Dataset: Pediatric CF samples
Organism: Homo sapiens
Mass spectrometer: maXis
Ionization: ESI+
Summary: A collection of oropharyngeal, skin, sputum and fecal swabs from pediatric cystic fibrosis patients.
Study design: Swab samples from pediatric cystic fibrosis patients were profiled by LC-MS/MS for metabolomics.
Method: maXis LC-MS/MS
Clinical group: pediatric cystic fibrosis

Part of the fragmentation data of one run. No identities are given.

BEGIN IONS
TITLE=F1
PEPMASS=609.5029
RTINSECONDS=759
81.0634 2
119.0800 3
121.1010 2
158.9601 2
255.2303 2
258.2423 3
267.1510 3
283.2626 5
311.2873 3
337.1025 7
606.4585 3
607.4976 2
607.5306 3
609.5039 100
END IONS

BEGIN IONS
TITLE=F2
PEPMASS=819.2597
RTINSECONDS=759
117.0880 37
157.1195 18
175.1314 45
233.1743 20
247.8293 20
465.3327 18
505.3358 18
621.4097 20
636.5820 33
637.5908 23
654.5983 100
655.6040 44
795.5478 23
816.6536 16
END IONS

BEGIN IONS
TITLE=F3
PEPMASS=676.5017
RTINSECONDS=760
117.0841 4
157.1226 5
175.1294 4
226.9469 4
233.1714 7
281.2448 4
309.2742 5
337.1016 51
338.1064 7
365.1329 100
366.1356 14
551.3288 4
607.3926 14
663.4515 23
END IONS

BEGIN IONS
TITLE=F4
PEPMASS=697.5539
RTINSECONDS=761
101.0562 15
175.1254 10
177.1179 9
283.2661 14
298.1318 11
307.2635 29
335.2610 10
359.2127 12
385.2325 20
389.2225 12
447.2777 9
605.4102 8
619.3822 9
697.5577 100
END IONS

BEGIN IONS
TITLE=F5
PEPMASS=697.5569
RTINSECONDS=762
115.0683 12
117.0882 21
156.0948 14
267.1548 25
291.2125 14
307.2596 49
385.2343 19
389.2444 14
447.2912 13
452.7899 22
536.4806 13
695.5463 28
695.7758 15
697.5574 100
END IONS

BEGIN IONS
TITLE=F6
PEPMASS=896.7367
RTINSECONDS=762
99.0764 12
175.1467 8
191.1760 9
226.9507 8
231.1321 9
233.1009 10
283.2638 13
411.3669 9
429.3763 8
498.3427 8
534.3849 10
893.6484 19
894.7222 11
896.7421 100
END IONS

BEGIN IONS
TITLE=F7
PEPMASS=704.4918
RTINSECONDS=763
115.0709 7
117.0869 22
157.1206 11
175.1284 26
233.1691 13
244.1626 12
291.2123 7
365.1336 100
366.1395 14
447.2856 9
505.3270 10
561.3615 8
621.4183 7
679.4669 9
END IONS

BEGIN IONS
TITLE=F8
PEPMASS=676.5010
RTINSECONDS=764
108.0805 2
117.0864 2
175.1297 6
226.9491 3
233.1716 4
281.2476 2
337.1015 50
338.1029 8
365.1323 100
366.1373 11
551.3276 2
563.3723 2
607.3900 6
663.4474 12
END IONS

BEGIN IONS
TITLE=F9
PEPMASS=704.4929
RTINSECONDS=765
115.0705 13
117.0862 9
157.1178 13
175.1286 15
233.1706 11
291.2113 8
365.1326 100
366.1351 11
387.2284 11
447.2936 11
496.3296 10
503.3182 10
505.3331 9
679.4565 14
END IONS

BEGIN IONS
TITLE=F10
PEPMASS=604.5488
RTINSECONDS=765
120.9489 3
140.1196 3
197.0771 3
226.9487 3
233.0796 3
255.1807 3
255.2283 100
256.2307 19
283.2601 9
309.2811 4
317.2086 4
365.1331 19
366.1413 6
601.4646 3
END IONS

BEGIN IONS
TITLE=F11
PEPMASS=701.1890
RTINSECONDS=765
115.0711 53
117.0859 52
157.1178 34
175.1305 100
226.9468 32
233.1721 91
307.2581 70
331.2067 32
389.2455 32
505.3286 36
563.3802 36
621.4216 25
679.4641 33
698.5712 27
END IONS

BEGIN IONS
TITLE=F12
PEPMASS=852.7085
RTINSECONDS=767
117.0901 17
221.1366 8
226.9512 10
255.2309 26
256.2361 8
283.2612 100
284.2584 21
293.1367 14
317.6825 6
389.2397 6
513.3892 6
557.4191 6
849.6686 11
852.7112 21
END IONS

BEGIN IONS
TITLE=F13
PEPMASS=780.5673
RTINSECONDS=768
117.0873 28
157.1169 22
175.1293 64
226.9489 31
233.1738 100
389.2498 19
407.2974 22
438.2806 19
496.3244 19
496.8325 21
505.3333 22
563.3710 21
679.4571 37
737.4968 25
END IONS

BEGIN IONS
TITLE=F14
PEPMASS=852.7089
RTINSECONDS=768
133.0786 5
165.0820 5
221.1366 12
226.9410 7
249.1072 7
255.2308 17
283.2605 100
284.2629 11
285.2652 7
565.4077 6
849.2835 5
849.6915 7
850.6861 15
852.7166 29
END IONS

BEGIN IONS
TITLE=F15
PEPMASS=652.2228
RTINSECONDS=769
255.2288 5
256.2311 3
337.1030 100
338.1049 18
339.1147 2
END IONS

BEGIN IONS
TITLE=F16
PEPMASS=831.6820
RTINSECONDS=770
107.0787 10
233.1696 10
249.0977 11
263.2350 10
291.1827 10
309.2873 10
547.4133 13
548.4077 21
549.4205 16
550.4288 10
828.2344 11
828.5814 13
829.6184 13
831.6865 100
END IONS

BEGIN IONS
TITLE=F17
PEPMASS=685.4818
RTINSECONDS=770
115.0698 40
117.0860 78
157.1187 66
175.1307 95
186.1215 44
233.1708 100
389.2509 57
409.2658 43
447.2932 93
467.3050 59
505.3335 64
563.3767 64
621.4156 50
679.4553 75
END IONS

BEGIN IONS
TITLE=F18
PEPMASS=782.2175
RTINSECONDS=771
115.0693 33
157.1189 58
175.1293 100
186.1196 30
233.1720 88
291.2142 40
389.2557 29
409.7650 28
438.2900 26
465.3390 31
563.3781 28
621.4196 29
679.4589 38
737.4993 27
END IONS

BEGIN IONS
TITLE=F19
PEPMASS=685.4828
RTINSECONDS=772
117.0857 58
175.1300 74
233.1714 100
380.2462 31
389.2505 58
390.2507 29
409.2609 32
447.2945 57
505.3344 82
506.3381 36
563.3701 66
621.4211 68
679.4654 75
680.4566 28
END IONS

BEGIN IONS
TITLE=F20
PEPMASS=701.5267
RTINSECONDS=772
117.0876 53
157.1194 24
175.1293 84
233.1739 100
273.1887 30
291.2134 41
307.2625 24
389.2492 36
447.2925 51
487.3232 22
505.3314 40
563.3839 20
621.4143 45
679.4604 43
END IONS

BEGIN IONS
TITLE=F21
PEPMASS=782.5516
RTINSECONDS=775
117.0870 44
137.1041 28
157.1193 58
175.1307 78
215.1422 26
233.1713 100
389.2473 27
438.7913 28
447.2907 59
467.3050 32
505.3306 43
621.4205 51
674.5099 31
737.4969 46
END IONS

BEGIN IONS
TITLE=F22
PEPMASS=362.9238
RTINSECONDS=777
89.0592 7
90.9739 7
105.0291 80
106.0291 14
107.0579 7
158.9598 9
162.9925 5
163.0719 100
164.0542 11
164.0742 30
243.0951 23
294.1371 8
360.3589 5
361.1982 9
END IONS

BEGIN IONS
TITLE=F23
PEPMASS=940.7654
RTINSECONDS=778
117.0878 7
133.0821 6
177.1075 5
221.1348 6
283.2599 100
284.2644 20
307.2599 21
308.2711 6
327.2864 6
360.7584 4
513.3895 4
557.4188 9
938.7585 5
940.7605 42
END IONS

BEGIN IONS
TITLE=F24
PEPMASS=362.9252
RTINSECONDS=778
105.0280 100
106.0321 12
109.0597 4
163.0749 16
164.0846 3
175.1228 3
247.1281 2
END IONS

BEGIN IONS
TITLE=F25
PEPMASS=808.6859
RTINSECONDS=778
133.0815 5
255.2285 5
283.2603 100
284.2669 26
309.2790 7
327.2883 5
480.3510 6
549.4177 7
550.4553 7
607.4661 28
608.4708 12
805.6458 8
806.6582 10
808.6803 24
END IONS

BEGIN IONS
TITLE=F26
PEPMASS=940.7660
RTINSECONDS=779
145.0498 4
177.1117 4
227.2354 4
283.2604 100
284.2615 18
289.2507 5
307.2633 23
315.2942 5
327.2014 4
333.2709 4
415.3630 6
513.4040 6
557.4167 12
940.7623 57
END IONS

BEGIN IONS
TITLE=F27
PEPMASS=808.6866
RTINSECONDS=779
117.0865 4
184.0710 7
226.9526 4
283.2609 100
284.2641 9
465.3245 4
491.3569 5
550.4376 4
607.4653 11
608.4748 5
784.5769 4
805.6638 5
806.7102 5
808.6837 26
END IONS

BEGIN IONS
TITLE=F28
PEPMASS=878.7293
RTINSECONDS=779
117.0882 17
215.1418 13
226.9575 15
309.2759 100
310.2743 16
311.2732 9
353.3066 11
389.2742 11
438.2781 11
565.4140 12
607.4651 15
621.4166 12
737.5144 10
878.7261 59
END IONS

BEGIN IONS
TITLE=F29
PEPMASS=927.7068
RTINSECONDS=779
261.1088 12
293.1379 12
307.2574 12
309.2774 40
310.2813 59
311.2803 14
365.1334 37
923.7403 21
924.7252 20
924.7602 24
925.6010 52
925.7200 19
926.0928 38
927.7100 100
END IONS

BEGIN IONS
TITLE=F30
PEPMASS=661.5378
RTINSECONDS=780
95.0838 10
100.1068 10
133.0853 10
226.9484 10
256.2322 10
269.2419 15
283.2589 41
309.2729 56
319.2263 12
351.1188 12
607.4557 14
659.4564 12
659.5190 29
661.5336 100
END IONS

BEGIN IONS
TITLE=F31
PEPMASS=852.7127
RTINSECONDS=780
99.1139 3
141.1570 4
177.1159 5
271.2582 3
283.2610 100
284.2654 18
316.2902 3
337.0997 4
416.3521 3
848.6702 3
849.6213 4
849.6850 4
850.7010 3
852.7105 34
END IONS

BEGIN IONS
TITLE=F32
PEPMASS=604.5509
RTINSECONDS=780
97.0897 4
226.9466 5
255.2285 100
256.2361 19
257.2455 4
259.1544 4
261.1068 8
315.0959 4
325.2090 17
327.2260 10
328.2369 6
337.1032 8
365.1317 33
366.1406 9
END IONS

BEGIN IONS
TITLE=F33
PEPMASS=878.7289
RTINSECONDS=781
99.0745 9
137.1296 15
234.1979 10
309.2779 100
310.2859 12
353.3046 9
375.2497 8
389.2550 12
607.4709 9
608.4714 9
795.5645 8
875.0997 8
876.7061 9
878.7282 65
END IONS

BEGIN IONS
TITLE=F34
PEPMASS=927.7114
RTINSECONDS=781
123.0760 11
309.2745 49
310.2818 23
354.3145 10
365.1375 21
529.4212 10
557.4211 10
923.6094 9
923.7562 26
924.7599 12
925.6045 41
925.8022 12
926.1071 24
927.7089 100
END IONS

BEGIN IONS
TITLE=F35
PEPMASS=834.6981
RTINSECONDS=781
90.9718 13
221.1347 10
233.1710 13
255.2277 15
309.2782 100
310.2780 14
311.3009 10
547.4136 17
549.4272 20
550.4322 17
551.4314 12
831.6902 34
832.6837 36
834.7042 53
END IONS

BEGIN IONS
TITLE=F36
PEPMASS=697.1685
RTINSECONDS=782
115.0717 36
117.0863 67
157.1170 38
175.1301 89
233.1732 100
291.2183 75
307.2569 28
425.3067 31
483.3499 34
505.3293 37
563.3685 37
564.3723 27
680.4577 27
695.5698 24
END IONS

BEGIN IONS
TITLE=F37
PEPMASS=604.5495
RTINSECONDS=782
95.0798 8
200.1565 4
209.0676 4
255.2300 100
256.2313 15
257.2417 5
261.1095 7
283.2576 8
284.2623 8
327.2245 13
337.0995 6
365.1353 39
366.1454 5
601.4959 5
END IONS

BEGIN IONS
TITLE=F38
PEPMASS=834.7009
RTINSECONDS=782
175.1339 10
184.0693 14
226.9492 17
309.2755 100
310.2862 21
337.7255 7
342.7143 9
547.4133 20
549.4305 20
550.4459 9
831.6060 8
831.6840 32
832.6909 34
834.7002 56
END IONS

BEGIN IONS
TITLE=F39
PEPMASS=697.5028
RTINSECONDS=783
115.0726 22
117.0860 76
157.1198 18
175.1300 100
233.1705 83
291.2153 55
349.2547 13
367.2739 12
425.3058 13
447.2922 26
505.3318 24
599.4335 14
621.4294 16
622.4247 17
END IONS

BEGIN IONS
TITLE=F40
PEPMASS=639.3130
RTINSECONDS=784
113.0614 4
133.1484 4
169.0952 4
231.1707 4
283.2628 5
284.2594 4
325.1960 100
326.1976 18
329.2038 5
337.1027 61
338.1154 9
365.1283 8
636.5226 5
637.5265 12
END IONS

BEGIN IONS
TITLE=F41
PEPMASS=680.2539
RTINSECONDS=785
337.1021 46
338.1058 11
365.1334 100
366.1379 21
367.1425 3
END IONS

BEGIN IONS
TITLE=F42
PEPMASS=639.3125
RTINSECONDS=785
119.0761 5
190.1449 5
267.2731 5
283.2590 7
301.1682 8
325.1986 100
326.2003 36
327.1991 5
328.2231 10
337.1045 72
338.1061 12
612.5118 5
636.4922 5
637.5384 10
END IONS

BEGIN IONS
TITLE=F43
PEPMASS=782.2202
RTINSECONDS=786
115.0730 32
117.0859 38
157.1201 52
175.1311 100
233.1714 94
291.2135 27
389.2556 27
438.2896 29
447.2938 29
496.3314 27
505.3386 29
563.3709 28
621.4230 26
679.4565 36
END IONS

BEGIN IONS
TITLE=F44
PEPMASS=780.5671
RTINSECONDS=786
115.0707 45
117.0868 61
157.1199 91
175.1299 88
186.1199 50
215.1419 38
233.1732 100
273.1863 40
291.2126 51
389.2494 36
447.2885 53
505.3412 66
679.4578 42
737.5020 54
END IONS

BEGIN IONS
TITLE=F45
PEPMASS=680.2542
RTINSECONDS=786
337.1015 47
338.1049 9
365.1342 100
366.1369 23
367.1439 2
END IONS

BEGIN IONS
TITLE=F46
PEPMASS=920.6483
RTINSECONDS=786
307.2634 70
308.2603 14
309.2778 35
310.2779 14
337.1053 27
513.3994 33
547.3390 13
557.4122 17
585.3798 15
621.4513 13
916.7521 17
917.6595 25
918.7589 38
920.6418 100
END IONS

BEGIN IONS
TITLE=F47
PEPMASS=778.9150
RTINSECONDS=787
108.0826 21
115.0714 41
117.0868 64
157.1170 43
175.1295 95
186.1200 23
233.1732 100
291.2143 38
467.3062 35
505.3317 48
563.3801 45
621.4169 35
679.4587 35
737.5057 33
END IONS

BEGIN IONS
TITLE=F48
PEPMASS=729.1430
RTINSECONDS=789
183.1361 11
200.9500 9
226.9497 13
291.2178 9
337.0937 17
337.2638 18
339.2883 19
392.2791 10
411.2532 15
706.1472 84
706.4841 100
706.8285 23
707.1583 24
727.5874 14
END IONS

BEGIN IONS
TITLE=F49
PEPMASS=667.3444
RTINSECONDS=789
158.9658 8
242.1652 5
325.1961 42
337.1038 11
351.1216 6
352.1102 5
358.2341 5
365.1323 100
366.1366 11
467.3036 5
467.8070 6
583.3938 7
611.4133 5
664.5038 6
END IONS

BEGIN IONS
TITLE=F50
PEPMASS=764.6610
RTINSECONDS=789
115.0727 6
158.9601 8
184.0701 21
200.9546 8
226.9465 7
271.2598 8
283.2604 100
284.2569 10
313.2748 10
422.2359 7
445.2323 7
561.3464 8
706.8149 19
709.5286 10
END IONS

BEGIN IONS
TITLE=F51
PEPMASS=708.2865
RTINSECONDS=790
365.1339 100
366.1378 23
380.2433 9
389.2467 9
409.2646 11
438.2848 12
438.7878 9
447.2887 18
467.3062 11
505.3315 13
621.4188 9
679.4625 9
706.1462 79
706.4791 94
END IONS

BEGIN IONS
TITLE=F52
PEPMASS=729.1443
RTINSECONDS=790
123.1164 14
175.1347 13
283.1723 13
337.1068 17
339.2885 86
340.2929 28
392.2988 32
587.5331 22
706.1476 100
706.4741 88
706.8183 32
707.1460 26
707.8168 15
725.5784 14
END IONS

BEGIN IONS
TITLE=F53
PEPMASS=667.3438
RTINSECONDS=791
158.9580 13
226.9473 45
325.1968 66
326.2006 13
337.1021 20
351.1172 12
353.0753 16
365.1353 100
366.1467 37
409.2722 10
434.9311 11
467.3050 11
563.3648 14
595.3853 10
END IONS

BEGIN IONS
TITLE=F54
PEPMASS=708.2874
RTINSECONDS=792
365.1331 100
366.1366 20
389.2480 7
409.2618 6
438.2848 11
447.2916 12
467.3076 7
496.3277 10
505.3359 6
525.3479 5
563.3752 5
621.4158 6
706.1470 50
706.4802 49
END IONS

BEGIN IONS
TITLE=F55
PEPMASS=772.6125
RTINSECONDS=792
137.1074 5
184.0695 100
226.9477 4
233.1762 3
307.2585 4
430.9154 8
505.3366 4
631.5661 4
709.5229 4
756.5430 4
768.5740 6
769.6063 11
770.6114 12
772.6132 42
END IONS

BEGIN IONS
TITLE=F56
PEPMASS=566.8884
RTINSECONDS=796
81.0655 6
90.9729 15
158.9596 43
224.0215 5
226.9474 100
227.9619 4
232.9050 7
243.0986 4
253.1271 6
261.1131 4
337.0473 5
337.1020 31
338.1141 7
391.0010 4
END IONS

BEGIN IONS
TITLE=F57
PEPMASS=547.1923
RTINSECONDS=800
233.0746 13
234.0762 3
261.1070 2
337.1028 100
338.1066 17
339.1096 4
END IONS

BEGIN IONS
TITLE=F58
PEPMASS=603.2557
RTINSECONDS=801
68.0126 6
115.0720 5
133.0843 9
177.1082 9
243.0987 5
261.1071 43
262.1099 4
262.9211 4
268.9866 4
325.1972 5
337.1008 11
338.0924 4
365.1337 100
366.1428 26
END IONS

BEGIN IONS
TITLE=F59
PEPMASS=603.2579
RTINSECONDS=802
89.0578 4
105.0147 4
134.0883 4
142.0881 5
166.0796 4
167.0401 4
261.1061 20
262.1148 4
337.1108 11
365.1319 100
366.1393 18
391.1181 3
413.9790 3
419.8087 4
END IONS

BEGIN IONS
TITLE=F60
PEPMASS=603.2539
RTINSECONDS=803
128.0439 8
129.0665 6
133.0903 6
255.2330 6
261.1078 41
266.9682 8
305.8623 6
337.1040 18
346.9077 6
360.8692 6
363.1369 6
365.1311 100
366.1401 29
367.1395 8
END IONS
